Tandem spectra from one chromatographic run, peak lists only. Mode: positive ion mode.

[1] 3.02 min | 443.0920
  329.079:1000
  383.097:580
  382.122:449
  381.116:424
  196.099:259
  182.129:255
  338.837:226
  399.139:202
  207.116:189
  316.103:189

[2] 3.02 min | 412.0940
  208.060:1000
  310.194:199
  298.122:123
  116.072:110
  130.054:104
  348.130:104
  182.124:101
  163.084:98
  272.061:89
  372.124:89

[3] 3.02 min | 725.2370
  329.145:1000
  552.117:930
  563.146:698
  455.154:651
  389.066:628
  536.011:628
  508.543:582
  518.602:582
  466.095:558
  480.673:558

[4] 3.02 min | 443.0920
  383.097:1000
  381.117:772
  384.102:460
  349.187:382
  402.135:374
  398.234:320
  267.093:315
  184.054:304
  329.086:296
  236.134:283

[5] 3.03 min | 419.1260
  357.154:1000
  359.131:288
  275.111:206
  358.163:78
  258.134:69
  401.143:64
  317.123:52
  358.150:49
  329.084:33

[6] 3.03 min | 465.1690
  407.193:1000
  180.085:534
  179.117:515
  129.105:437
  430.099:437
  377.151:427
  284.124:408
  376.392:408
  163.944:379
  116.076:359

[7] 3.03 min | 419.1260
  357.152:1000
  359.133:284
  275.112:275
  358.159:110
  258.133:59
  317.122:44
  401.141:35
  360.139:28
  276.124:21

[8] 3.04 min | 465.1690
  173.097:1000
  407.200:966
  304.146:867
  180.077:783
  171.119:750
  449.156:716
  243.183:683
  353.166:683
  406.486:683
  448.218:650

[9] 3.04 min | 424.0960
  298.090:1000
  298.105:250
  224.171:227
  393.263:219
  154.057:188
  235.058:185
  333.093:173
  299.103:164
  154.050:146
  389.108:146

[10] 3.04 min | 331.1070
  167.067:1000
  303.139:836
  164.879:633
  288.160:544
  158.062:519
  120.088:494
  170.126:456
  245.052:456
  313.136:456
  116.069:430

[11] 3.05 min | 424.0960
  298.090:1000
  298.106:222
  365.086:155
  389.185:146
  394.264:141
  185.054:132
  235.149:115
  337.081:115
  394.236:111
  339.168:108

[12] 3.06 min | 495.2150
  495.221:1000
  202.082:343
  380.200:291
  152.120:263
  158.998:223
  190.145:212
  129.070:211
  335.095:211
  253.081:197
  436.210:193

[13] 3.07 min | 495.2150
  111.048:1000
  478.234:800
  375.199:747
  174.978:696
  402.209:658
  393.149:608
  316.186:570
  402.148:570
  206.009:494
  477.206:494

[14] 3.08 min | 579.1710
  447.158:1000
  536.248:877
  417.149:740
  500.066:644
  387.159:589
  273.127:562
  130.044:548
  243.178:534
  534.273:507
  329.043:466

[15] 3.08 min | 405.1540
  96.015:1000
  206.045:955
  149.100:821
  156.077:821
  213.137:806
  229.157:746
  285.094:702
  81.036:657
  244.125:627
  237.076:612

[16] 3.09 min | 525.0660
  410.060:1000
  410.081:261
  363.039:179
  411.075:145
  299.009:81
  427.942:70
  352.058:63
  405.039:58
  392.064:57
  301.109:55

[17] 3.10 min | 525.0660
  410.061:1000
  411.081:92
  392.052:89
  411.060:88
  507.078:51
  481.086:45
  364.059:42
  392.041:39
  382.976:38
  235.073:37

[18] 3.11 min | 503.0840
  180.021:1000
  208.018:992
  222.033:946
  250.027:815
  341.056:749
  323.045:497
  295.049:410
  226.025:331
  134.049:216
  70.029:184

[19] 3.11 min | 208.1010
  84.960:1000
  107.075:497
  109.069:87
  149.106:73
  117.069:70
  151.070:67
  121.108:53
  132.982:49
  145.100:45
  144.090:44

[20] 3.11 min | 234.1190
  152.070:1000
  97.079:350
  107.073:218
  106.067:150
  148.114:120
  159.109:115
  135.065:112
  138.972:109
  143.051:106
  161.028:101

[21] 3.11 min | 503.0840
  180.023:1000
  222.032:827
  208.016:692
  250.027:580
  341.054:463
  323.041:289
  295.049:281
  134.050:246
  323.054:167
  70.029:160

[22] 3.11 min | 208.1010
  84.960:1000
  107.073:860
  108.085:122
  85.970:109
  165.086:106
  165.071:102
  190.116:85
  190.128:77
  138.053:76
  77.042:75

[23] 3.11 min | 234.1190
  152.071:1000
  152.080:468
  162.102:223
  106.065:171
  104.056:143
  91.055:130
  129.969:92
  117.080:84
  77.042:79
  120.958:77

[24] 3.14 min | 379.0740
  266.182:1000
  362.208:421
  333.149:321
  266.206:289
  270.179:277
  149.104:264
  217.046:264
  107.048:258
  295.056:252
  145.101:239

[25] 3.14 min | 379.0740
  219.141:1000
  217.042:658
  317.066:536
  362.260:536
  156.074:482
  145.109:447
  274.027:429
  266.185:414
  136.081:411
  248.045:393

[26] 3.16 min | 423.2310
  393.249:1000
  394.251:293
  329.012:67
  149.027:48
  293.057:41
  144.077:40
  86.096:39
  154.056:39
  338.258:37
  183.085:36

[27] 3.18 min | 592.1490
  471.091:1000
  369.058:501
  453.081:423
  339.048:393
  393.062:385
  423.078:373
  472.102:337
  489.109:238
  340.057:195
  339.068:162

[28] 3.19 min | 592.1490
  471.095:1000
  453.082:461
  369.061:368
  339.055:313
  435.082:192
  490.108:170
  472.109:133
  575.832:133
  370.061:103
  393.053:96

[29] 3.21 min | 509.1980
  451.214:1000
  493.029:673
  274.932:587
  160.023:558
  349.246:539
  104.110:500
  492.208:452
  290.127:433
  501.231:433
  265.072:423

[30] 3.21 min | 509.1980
  340.116:1000
  219.095:976
  492.217:803
  446.208:729
  202.072:593
  392.201:568
  255.135:482
  389.947:482
  403.232:457
  185.165:407

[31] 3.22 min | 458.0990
  396.116:1000
  363.946:862
  331.091:741
  212.035:604
  330.105:559
  332.085:552
  330.092:467
  299.138:405
  369.124:397
  230.111:371

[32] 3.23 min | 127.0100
  109.033:1000
  109.027:926
  81.038:650
  53.042:532
  110.035:486
  102.043:361
  55.022:335
  69.006:164
  55.016:157
  68.028:157

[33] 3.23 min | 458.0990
  396.122:1000
  398.105:843
  169.040:677
  184.079:588
  209.050:588
  439.195:412
  238.090:402
  330.073:392
  225.034:372
  156.072:363

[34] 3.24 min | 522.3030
  522.300:1000
  463.184:727
  283.175:619
  284.006:527
  463.202:521
  421.113:406
  189.109:320
  447.209:299
  504.307:292
  344.089:278

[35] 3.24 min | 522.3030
  234.135:1000
  301.123:325
  302.071:299
  219.102:242
  417.088:206
  329.082:191
  285.103:186
  382.190:180
  210.046:170
  320.138:165

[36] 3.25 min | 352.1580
  156.064:1000
  202.072:683
  151.122:613
  156.074:393
  151.132:235
  181.059:206
  152.127:88
  305.758:87
  263.152:76
  307.043:71

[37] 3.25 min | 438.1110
  357.027:1000
  357.013:664
  312.108:659
  378.200:220
  309.135:194
  168.069:177
  104.114:139
  281.143:96
  420.196:96
  166.062:87

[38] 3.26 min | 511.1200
  317.087:1000
  140.074:312
  412.167:292
  511.113:279
  317.101:251
  188.072:249
  271.142:214
  217.022:187
  333.112:183
  379.085:175

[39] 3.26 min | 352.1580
  156.067:1000
  151.125:984
  202.074:753
  181.061:359
  202.064:237
  263.137:212
  293.119:78
  227.058:71
  220.112:68
  263.149:67

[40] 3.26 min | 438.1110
  312.109:1000
  357.020:834
  309.130:136
  378.183:111
  168.062:96
  250.121:96
  326.052:93
  420.188:93
  360.181:83
  149.028:69

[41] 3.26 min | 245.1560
  86.096:1000
  86.103:333
  120.088:269
  69.068:263
  126.024:131
  160.056:95
  87.102:92
  201.059:92
  116.992:86
  155.069:86

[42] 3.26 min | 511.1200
  511.126:1000
  409.232:872
  262.157:713
  218.086:585
  382.157:577
  311.138:564
  113.055:543
  344.051:543
  231.114:521
  329.211:457

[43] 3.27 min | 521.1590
  477.197:1000
  459.186:564
  375.136:450
  459.252:423
  383.201:250
  375.116:218
  478.184:216
  413.150:180
  503.248:180
  468.246:176

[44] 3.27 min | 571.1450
  527.173:1000
  528.172:239
  474.144:119
  455.000:94
  536.251:89
  205.138:87
  438.216:87
  554.120:87
  202.069:83
  251.113:83

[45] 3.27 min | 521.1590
  477.189:1000
  477.206:891
  375.129:836
  477.221:784
  259.121:560
  365.094:441
  156.066:421
  417.044:362
  172.055:310
  249.129:290

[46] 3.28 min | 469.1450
  386.977:1000
  323.123:471
  257.040:327
  451.134:316
  338.162:276
  340.007:263
  90.056:239
  323.111:227
  141.036:225
  202.070:220

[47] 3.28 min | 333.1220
  204.984:1000
  109.102:109
  315.063:95
  251.109:87
  162.057:82
  160.109:78
  160.992:75
  160.985:72
  161.099:71
  137.083:67

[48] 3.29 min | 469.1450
  386.985:1000
  307.093:571
  150.026:544
  338.160:535
  386.971:499
  183.975:498
  283.130:498
  343.103:489
  160.056:433
  219.100:424

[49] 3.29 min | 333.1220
  204.986:1000
  204.972:239
  287.139:206
  205.983:151
  158.093:133
  208.139:129
  148.060:123
  273.118:113
  160.990:109
  192.092:79

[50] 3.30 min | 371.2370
  210.154:1000
  210.145:755
  211.157:544
  182.155:364
  111.047:189
  197.146:162
  323.205:158
  227.174:147
  275.105:147
  182.145:143

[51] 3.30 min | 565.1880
  299.058:1000
  548.331:882
  407.183:659
  145.050:635
  501.215:600
  320.175:565
  140.092:494
  284.077:459
  227.063:447
  466.762:447

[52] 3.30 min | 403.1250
  332.077:1000
  256.143:634
  223.128:602
  124.043:537
  207.068:500
  385.124:473
  256.097:462
  311.099:462
  319.136:441
  221.150:419

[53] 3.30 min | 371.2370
  210.151:1000
  182.159:175
  285.191:160
  83.092:141
  142.059:137
  196.140:137
  269.129:125
  337.203:125
  97.066:115
  114.098:115

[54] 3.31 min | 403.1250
  386.211:1000
  207.067:876
  368.107:764
  204.143:697
  175.036:663
  176.041:607
  385.113:607
  203.120:539
  124.037:499
  135.974:494

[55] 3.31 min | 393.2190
  376.231:1000
  375.061:901
  164.011:887
  222.047:887
  271.089:845
  218.129:760
  375.250:690
  313.037:676
  154.976:648
  225.087:648

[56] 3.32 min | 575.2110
  365.111:1000
  365.097:441
  513.128:172
  317.084:131
  366.130:117
  533.233:87
  366.102:79
  533.163:75
  454.148:71
  325.055:69

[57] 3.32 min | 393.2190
  393.214:1000
  266.182:247
  234.126:193
  310.981:134
  365.211:97
  283.171:94
  280.095:91
  357.025:86
  216.085:82
  156.070:81

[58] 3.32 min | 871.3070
  871.305:1000
  767.299:69
  622.593:58
  853.378:50
  707.215:43
  617.142:39
  740.361:38
  419.140:35
  775.080:34
  688.307:32

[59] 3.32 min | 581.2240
  538.222:1000
  359.234:807
  311.156:614
  258.131:546
  546.235:500
  184.075:477
  564.284:477
  518.192:433
  69.033:409
  111.042:375

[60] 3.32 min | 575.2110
  365.107:1000
  366.111:198
  325.083:93
  370.162:87
  476.276:81
  325.053:79
  462.105:74
  324.190:69
  294.112:65
  348.115:63

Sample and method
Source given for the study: cover crops
Preparation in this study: Root exudates analyzed by UPLC coupled to Xevo G2-XS Q-TOF mass spectrometer in fast DDA mode.
Sample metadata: material: root exudate
Project: CoverCrop RootExudates LCMS/MS DDA
Repository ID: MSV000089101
